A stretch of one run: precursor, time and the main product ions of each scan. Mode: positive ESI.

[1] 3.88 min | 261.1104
|MZ|Height|
|---:|---:|
|88.042|4|
|138.109|5|
|209.075|6|
|210.947|4|
|215.068|4|
|227.905|6|
|228.907|4|
|238.065|4|
|250.093|5|
|261.110|100|

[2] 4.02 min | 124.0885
|MZ|Height|
|---:|---:|
|84.044|7|
|84.959|7|
|116.969|5|
|124.087|100|

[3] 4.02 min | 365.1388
|MZ|Height|
|---:|---:|
|115.109|8|
|166.910|9|
|174.157|10|
|179.049|9|
|218.103|9|
|253.933|10|
|303.041|11|
|339.955|9|
|357.225|9|
|365.137|100|

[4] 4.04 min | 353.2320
|MZ|Height|
|---:|---:|
|105.036|12|
|119.089|10|
|132.089|9|
|227.169|9|
|230.133|15|
|237.202|10|
|266.098|10|
|334.932|10|
|335.288|10|
|353.229|100|

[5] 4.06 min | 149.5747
|MZ|Height|
|---:|---:|
|99.008|49|
|105.034|100|
|106.037|45|
|108.052|30|
|131.993|75|
|132.975|36|
|139.058|70|
|141.954|49|
|146.024|49|

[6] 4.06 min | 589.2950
|MZ|Height|
|---:|---:|
|299.146|16|
|343.165|100|
|344.176|13|
|394.213|6|
|421.221|7|
|464.216|26|
|465.233|16|
|466.238|16|
|467.258|7|
|589.302|19|

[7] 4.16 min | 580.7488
|MZ|Height|
|---:|---:|
|80.055|23|
|87.043|13|
|89.060|76|
|102.069|55|
|124.085|32|
|133.087|100|
|177.111|64|
|199.125|17|
|221.138|14|
|337.109|15|

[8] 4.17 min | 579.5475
|MZ|Height|
|---:|---:|
|80.055|32|
|89.058|100|
|102.067|40|
|124.080|50|
|133.086|83|
|155.100|30|
|166.093|37|
|168.105|33|
|177.112|52|
|199.124|38|

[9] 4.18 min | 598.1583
|MZ|Height|
|---:|---:|
|80.055|35|
|87.042|20|
|89.060|100|
|102.068|41|
|124.081|60|
|133.086|99|
|155.096|22|
|166.090|22|
|177.112|93|
|221.135|35|

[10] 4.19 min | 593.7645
|MZ|Height|
|---:|---:|
|80.055|30|
|89.059|67|
|124.080|35|
|133.087|100|
|146.092|33|
|155.102|32|
|177.115|57|
|221.140|29|
|343.167|56|
|591.320|52|

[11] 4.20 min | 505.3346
|MZ|Height|
|---:|---:|
|102.069|6|
|124.081|9|
|133.088|13|
|143.069|8|
|177.109|14|
|234.142|5|
|266.167|5|
|398.154|5|
|503.317|10|
|505.335|100|

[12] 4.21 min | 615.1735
|MZ|Height|
|---:|---:|
|89.060|85|
|124.080|48|
|133.087|100|
|144.077|19|
|146.096|55|
|155.102|30|
|168.105|21|
|175.098|17|
|177.112|67|
|221.140|22|

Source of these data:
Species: Homo sapiens
Acquired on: impact
Sample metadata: clinical group: healthy; method: C18 reverse phase, ESI positive, Maxis Impact HD; extract: ethanol-water (9:1); time: day 2; material: feces
Project: Malawi Legume Study
